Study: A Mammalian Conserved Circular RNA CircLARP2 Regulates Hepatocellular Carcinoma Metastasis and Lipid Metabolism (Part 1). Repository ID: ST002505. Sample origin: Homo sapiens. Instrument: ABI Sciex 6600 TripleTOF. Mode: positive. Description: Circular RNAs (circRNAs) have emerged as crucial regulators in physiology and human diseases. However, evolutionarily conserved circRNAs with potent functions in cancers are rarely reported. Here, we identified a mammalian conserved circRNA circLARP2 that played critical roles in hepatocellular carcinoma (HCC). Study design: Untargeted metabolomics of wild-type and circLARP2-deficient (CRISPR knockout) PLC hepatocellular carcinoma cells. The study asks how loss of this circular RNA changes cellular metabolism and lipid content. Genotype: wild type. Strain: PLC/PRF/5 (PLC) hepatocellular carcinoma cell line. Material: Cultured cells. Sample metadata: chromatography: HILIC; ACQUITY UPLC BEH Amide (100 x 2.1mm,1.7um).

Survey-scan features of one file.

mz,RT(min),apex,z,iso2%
551.144,7.41,3.2e3,-,-
809.779,7.41,3.1e3,3,-
444.089,7.41,2.9e3,-,-
887.807,7.41,2.5e3,3,-
414.157,7.41,2.3e3,-,-
299.055,7.42,7.0e3,-,-
83.910,7.42,6.8e3,-,-
833.457,7.42,5.4e3,3,-
965.127,7.42,4.7e3,1,-
344.233,7.42,4.3e3,-,-
346.994,7.42,3.4e3,-,-
268.101,7.42,2.7e3,-,-
355.072,7.42,2.6e3,-,-
574.295,7.42,2.5e3,3,-
280.094,7.42,2.3e3,-,-
554.072,7.42,2.3e3,-,-
318.128,7.42,2.2e3,-,-
111.092,7.42,2.2e3,-,-
387.198,7.43,1.2e4,1,-
262.049,7.43,5.0e3,-,-
376.167,7.43,4.5e3,-,-
111.055,7.43,4.2e3,-,-
250.091,7.43,4.0e3,-,-
451.234,7.43,3.5e3,-,-
591.208,7.43,2.5e3,-,-
393.157,7.43,2.3e3,-,-
259.167,7.43,2.3e3,-,-
343.232,7.44,1.6e4,1,-
350.072,7.44,1.2e4,1,-
511.096,7.44,8.2e3,1,-
157.060,7.44,7.3e3,-,-
83.059,7.44,6.8e3,-,-
500.911,7.44,4.2e3,3,-
619.254,7.44,3.4e3,-,-
410.226,7.44,3.0e3,-,-
465.226,7.44,2.6e3,-,-
686.094,7.44,2.3e3,-,-
285.119,7.45,1.5e4,1,-
370.050,7.45,1.3e4,1,-
641.235,7.45,7.8e3,-,-
682.347,7.45,5.5e3,3,-
93.044,7.45,5.0e3,-,-
318.176,7.45,4.9e3,-,-
682.004,7.45,4.7e3,-,-
742.282,7.45,3.3e3,1,-
574.299,7.45,3.0e3,3,-
981.467,7.45,2.6e3,3,-
546.256,7.45,2.5e3,-,-
1022.515,7.45,2.3e3,2,-
336.006,7.45,2.2e3,-,-
400.228,7.45,2.2e3,-,-
818.377,7.46,7.9e3,2,-
320.032,7.46,6.8e3,1,-
974.469,7.46,2.6e3,-,-
345.209,7.46,2.2e3,-,-
134.044,7.47,6.0e3,-,-
173.053,7.47,4.6e3,-,-
345.246,7.47,3.8e3,-,-
95.059,7.47,3.0e3,-,-
862.737,7.47,2.9e3,3,-
870.062,7.47,2.7e3,3,-
289.158,7.47,2.6e3,-,-
820.443,7.47,2.4e3,-,-
301.186,7.47,2.2e3,-,-
191.064,7.49,1.2e4,1,-
271.102,7.49,1.0e4,-,-
204.153,7.49,4.0e3,-,-
682.671,7.49,3.8e3,3,-
1010.163,7.49,2.9e3,-,-
355.157,7.49,2.5e3,-,-
319.124,7.49,2.4e3,-,-
447.226,7.49,2.4e3,-,-
1010.496,7.49,2.3e3,-,-
314.084,7.50,1.7e4,-,-
399.144,7.50,1.1e4,-,-
175.119,7.50,9.6e3,-,-
362.013,7.50,8.7e3,-,-
637.133,7.50,6.2e3,1,-
330.057,7.50,6.0e3,1,-
365.137,7.50,5.6e3,-,-
329.144,7.50,5.1e3,-,-
737.063,7.50,4.3e3,-,-
752.381,7.50,3.7e3,-,-
347.165,7.50,2.9e3,-,-
737.390,7.50,2.8e3,-,-
195.001,7.50,2.6e3,-,-
401.211,7.50,2.2e3,-,-
853.896,7.50,2.2e3,2,-
329.192,7.50,2.2e3,-,-
274.090,7.51,1.3e4,-,-
426.045,7.51,7.9e3,-,-
173.020,7.51,7.1e3,-,-
329.038,7.51,3.0e3,-,-
332.192,7.51,2.7e3,-,-
326.062,7.51,2.7e3,-,-
938.433,7.51,2.4e3,2,-
689.336,7.51,2.2e3,-,-
517.123,7.52,6.9e3,-,-
292.104,7.52,5.7e3,-,-
351.696,7.52,2.9e3,-,-
364.702,7.52,2.8e3,-,-
318.126,7.52,2.5e3,-,-
359.154,7.52,2.5e3,-,-
111.090,7.52,2.2e3,-,-
942.107,7.53,8.0e3,1,14
499.111,7.53,4.0e3,-,-
289.047,7.54,2.0e4,1,6
567.062,7.54,1.7e4,1,7
298.112,7.54,1.4e4,1,-
510.120,7.54,1.1e4,1,-
271.038,7.54,4.6e3,-,-
243.042,7.54,4.1e3,-,-
382.099,7.54,3.7e3,-,-
927.439,7.54,2.5e3,2,-
605.014,7.54,2.4e3,-,-
739.391,7.54,2.2e3,-,-
204.085,7.55,2.0e4,-,-
186.075,7.55,1.9e4,1,-
138.055,7.55,1.5e4,-,-
589.038,7.55,1.4e4,1,-
366.137,7.55,1.2e4,1,-
292.979,7.55,1.1e4,-,-
97.027,7.55,8.7e3,-,-
144.064,7.55,7.3e3,-,-
810.012,7.55,5.4e3,1,-
830.990,7.55,4.9e3,-,-
368.107,7.55,3.9e3,-,-
826.033,7.55,3.9e3,1,-
294.129,7.55,3.2e3,-,-
126.053,7.55,2.8e3,-,-
778.093,7.56,1.2e4,-,-
274.969,7.56,1.1e4,-,-
227.065,7.56,4.7e3,-,-
532.769,7.56,4.1e3,-,-
415.120,7.56,3.9e3,-,-
123.980,7.56,3.5e3,-,-
662.084,7.56,3.2e3,-,-
374.093,7.56,2.9e3,-,-
381.115,7.56,2.5e3,-,-
310.043,7.56,2.3e3,-,-
195.016,7.58,1.6e4,-,-
469.101,7.58,1.4e4,1,14
307.030,7.58,1.2e4,-,-
90.055,7.58,1.2e4,-,-
749.280,7.58,6.7e3,-,-
528.190,7.58,5.5e3,1,-
800.072,7.58,5.2e3,1,-
387.056,7.58,3.7e3,-,-
989.124,7.58,3.2e3,-,-
458.131,7.58,2.3e3,-,-
216.013,7.59,1.7e4,-,-
290.020,7.59,1.1e4,-,-
211.390,7.59,5.3e3,-,-
456.205,7.59,4.8e3,-,-
634.110,7.59,3.7e3,-,-
442.963,7.59,3.5e3,-,-
483.046,7.59,2.2e3,-,-
325.103,7.60,6.0e3,1,-
343.112,7.60,5.8e3,-,-
812.839,7.60,5.2e3,-,-
270.095,7.60,5.0e3,-,-
505.160,7.60,3.5e3,-,-
550.120,7.60,3.1e3,-,-
852.970,7.60,3.0e3,-,-
483.038,7.60,2.3e3,-,-
305.096,7.61,1.8e4,1,-
148.059,7.61,1.6e4,-,-
638.023,7.61,6.2e3,1,-
445.059,7.61,5.6e3,1,-
371.263,7.61,5.5e3,1,-
213.015,7.61,4.3e3,-,-
589.277,7.61,3.4e3,-,-
813.331,7.61,3.3e3,-,-
395.104,7.61,2.7e3,-,-
138.053,7.62,9.3e3,-,-
327.077,7.62,7.1e3,-,-
172.059,7.62,6.2e3,-,-
279.685,7.62,5.2e3,2,-
278.140,7.62,5.0e3,-,-
293.096,7.62,4.4e3,-,-
318.129,7.62,3.7e3,-,-
315.058,7.62,3.6e3,-,-
823.822,7.62,3.2e3,2,-
611.020,7.62,3.1e3,-,-
515.195,7.63,8.6e3,1,-
259.128,7.63,4.8e3,-,-
231.986,7.63,2.9e3,-,-
345.068,7.63,2.9e3,-,-
513.095,7.64,5.6e3,1,-
756.691,7.64,3.0e3,3,-
325.043,7.65,1.5e4,-,-
859.275,7.65,4.4e3,1,-
404.092,7.65,4.4e3,-,-
370.050,7.65,3.5e3,-,-
369.221,7.65,3.1e3,-,-
533.273,7.65,2.6e3,-,-
492.238,7.67,8.9e3,1,-
134.044,7.67,4.4e3,-,-
347.023,7.67,3.0e3,-,-
291.081,7.67,2.8e3,-,-
638.301,7.67,2.4e3,-,-
638.625,7.67,2.2e3,3,-
355.232,7.67,2.2e3,-,-
535.077,7.68,5.6e3,-,-
290.146,7.68,5.3e3,1,-
1134.435,7.68,5.1e3,-,-
1134.581,7.68,4.8e3,-,-
1131.297,7.68,4.2e3,-,-
1137.437,7.68,4.2e3,-,-
1131.441,7.68,4.0e3,-,-
1134.723,7.68,3.6e3,-,-
1131.154,7.68,3.4e3,-,-
1137.872,7.68,3.4e3,-,-
1131.725,7.68,3.3e3,-,-
990.011,7.68,3.1e3,-,-
111.075,7.68,3.1e3,-,-
992.764,7.68,2.8e3,-,-
990.133,7.68,2.7e3,-,-
332.560,7.68,2.6e3,-,-
1135.010,7.68,2.3e3,-,-
487.162,7.69,9.7e3,1,-
771.260,7.69,7.5e3,1,-
465.180,7.69,7.4e3,-,-
1134.298,7.69,5.3e3,-,-
1134.155,7.69,3.9e3,-,-
1137.580,7.69,3.9e3,-,-
387.196,7.69,3.2e3,-,-
1131.584,7.69,3.1e3,-,-
1137.731,7.69,3.1e3,-,-
1134.865,7.69,2.9e3,-,-
272.170,7.69,2.7e3,-,-
989.890,7.69,2.5e3,-,-
990.259,7.69,2.5e3,-,-
1138.005,7.69,2.4e3,-,-
168.065,7.71,1.6e4,1,-
248.031,7.71,8.4e3,-,-
236.152,7.71,6.8e3,-,-
126.054,7.71,5.4e3,-,-
471.290,7.71,4.8e3,1,-
471.063,7.71,4.6e3,-,-
941.122,7.71,4.2e3,-,-
401.210,7.71,3.9e3,1,-
206.019,7.71,3.6e3,-,-
526.123,7.71,3.5e3,-,-
538.080,7.71,3.1e3,-,-
318.200,7.71,2.8e3,-,-
226.066,7.71,2.4e3,-,-
372.221,7.71,2.3e3,-,-
266.042,7.72,8.8e3,1,-
236.149,7.72,7.5e3,2,-
340.017,7.72,7.5e3,1,10
654.091,7.72,5.3e3,-,-
590.085,7.72,4.5e3,1,-
588.209,7.72,3.4e3,-,-
647.079,7.72,2.8e3,1,-
346.026,7.72,2.8e3,-,-
150.056,7.72,2.4e3,-,-
625.099,7.73,5.7e3,1,-
356.071,7.73,3.5e3,-,-
603.116,7.73,3.3e3,-,-
271.102,7.73,2.5e3,-,-
601.283,7.73,2.3e3,-,-
826.417,7.73,2.2e3,-,-
304.160,7.75,1.2e4,1,-
111.073,7.75,3.8e3,-,-
516.084,7.75,2.6e3,-,-
150.054,7.75,2.4e3,-,-
475.214,7.75,2.4e3,-,-
360.138,7.76,3.2e3,-,-
628.291,7.76,2.6e3,-,-
619.263,7.76,2.6e3,-,-
691.315,7.76,2.6e3,2,-
361.139,7.76,2.3e3,-,-
301.170,7.76,2.2e3,-,-
188.174,7.77,7.7e3,-,-
359.190,7.77,4.7e3,1,-
625.298,7.77,3.9e3,1,-
636.290,7.77,3.5e3,-,-
176.035,7.77,3.3e3,-,-
491.065,7.77,3.2e3,-,-
93.044,7.77,3.0e3,-,-
473.147,7.79,1.7e4,1,-
489.120,7.79,4.5e3,-,-
461.231,7.79,2.6e3,-,-
319.160,7.79,2.4e3,-,-
283.017,7.80,8.8e3,-,-
464.232,7.80,8.6e3,1,-
569.327,7.80,6.8e3,-,-
386.997,7.80,5.9e3,-,-
465.180,7.80,5.6e3,-,-
373.208,7.80,4.8e3,1,-
285.167,7.80,4.4e3,2,-
460.103,7.80,2.5e3,-,-
243.025,7.82,1.4e4,1,-
451.164,7.82,1.4e4,1,-
450.016,7.82,8.9e3,1,-
145.049,7.82,7.4e3,-,-
727.323,7.82,6.3e3,1,-
449.076,7.82,3.9e3,-,-
1015.818,7.82,3.9e3,-,-
1015.677,7.82,3.6e3,-,-
1015.538,7.82,3.5e3,-,-
241.080,7.82,3.3e3,-,-
499.080,7.82,3.2e3,-,-
1015.964,7.82,2.7e3,-,-
1015.396,7.82,2.6e3,-,-
521.064,7.82,2.4e3,-,-
646.318,7.82,2.4e3,2,-
1184.627,7.82,2.3e3,-,-
148.060,7.83,1.8e4,-,-
429.088,7.83,4.5e3,-,-
150.978,7.83,4.4e3,-,-
181.000,7.83,3.8e3,-,-
168.988,7.83,3.4e3,-,-
864.405,7.83,3.2e3,3,-
220.008,7.83,3.0e3,-,-
555.815,7.83,2.5e3,-,-
341.218,7.83,2.3e3,-,-
262.139,7.86,5.6e3,-,-
878.652,7.86,4.8e3,-,-
227.066,7.86,4.5e3,-,-
1053.978,7.86,3.2e3,-,-
1053.583,7.86,2.6e3,-,-
840.910,7.87,2.0e4,2,-
291.129,7.87,1.8e4,1,-
730.235,7.87,1.8e4,1,7
584.954,7.87,1.3e4,-,-
290.144,7.87,1.1e4,-,-
355.072,7.87,9.7e3,1,-
669.794,7.87,9.4e3,2,-
378.147,7.87,7.9e3,-,-
522.068,7.87,4.1e3,-,-
340.079,7.87,4.0e3,-,-
1053.779,7.87,3.7e3,-,-
878.151,7.87,3.6e3,3,-
466.102,7.87,3.6e3,-,-
330.935,7.87,3.2e3,-,-
560.944,7.87,3.1e3,-,-
708.251,7.87,2.9e3,-,-
1054.381,7.87,2.6e3,-,-
374.152,7.87,2.5e3,-,-
470.098,7.87,2.5e3,-,-
356.106,7.87,2.3e3,-,-
409.083,7.87,2.2e3,-,-
759.682,7.87,2.2e3,-,-
878.319,7.88,7.4e3,-,-
231.060,7.88,6.9e3,-,-
405.158,7.88,5.6e3,-,-
752.020,7.88,5.0e3,3,-
204.154,7.88,4.4e3,-,-
753.132,7.88,3.9e3,-,-
541.043,7.88,3.7e3,-,-
753.418,7.88,3.6e3,-,-
1054.177,7.88,3.5e3,-,-
753.275,7.88,3.0e3,-,-
878.985,7.88,2.9e3,-,-
259.113,7.88,2.6e3,-,-
308.092,7.88,2.3e3,-,-
350.074,7.88,2.2e3,-,-
746.206,7.88,2.2e3,-,-
320.108,7.91,1.6e4,1,-
304.159,7.91,1.4e4,1,-
296.115,7.91,7.3e3,1,-
364.132,7.91,4.9e3,-,-
274.970,7.91,4.9e3,-,-
417.161,7.91,4.0e3,-,-
361.044,7.91,3.1e3,-,-
812.391,7.91,2.9e3,1,-
264.105,7.91,2.8e3,-,-
414.158,7.91,2.4e3,-,-
324.056,7.92,8.7e3,-,-
696.981,7.92,5.7e3,-,-
273.035,7.92,3.6e3,-,-
112.050,7.92,3.2e3,-,-
604.121,7.92,3.1e3,-,-
442.959,7.92,2.8e3,-,-
391.145,7.93,1.0e4,-,-
200.067,7.93,5.0e3,-,-
364.062,7.93,5.0e3,1,-
830.989,7.93,3.0e3,-,-
235.633,7.95,5.5e3,-,-
809.006,7.95,5.3e3,1,-
350.117,7.95,5.1e3,-,-
444.028,7.95,5.1e3,-,-
553.779,7.95,3.6e3,2,-
448.971,7.95,2.3e3,-,-
470.258,7.96,3.5e3,-,-
869.139,7.96,3.1e3,-,-
1150.856,7.96,3.0e3,3,-
426.088,7.97,1.2e4,-,-
377.125,7.97,5.8e3,-,-
863.899,7.97,5.5e3,-,-
864.148,7.97,2.9e3,-,-
327.069,7.97,2.7e3,-,-
189.134,7.97,2.7e3,-,-
863.397,7.97,2.6e3,-,-
274.011,7.97,2.5e3,-,-
276.153,7.99,9.7e3,1,-
391.055,7.99,9.2e3,1,-
636.083,7.99,7.0e3,2,-
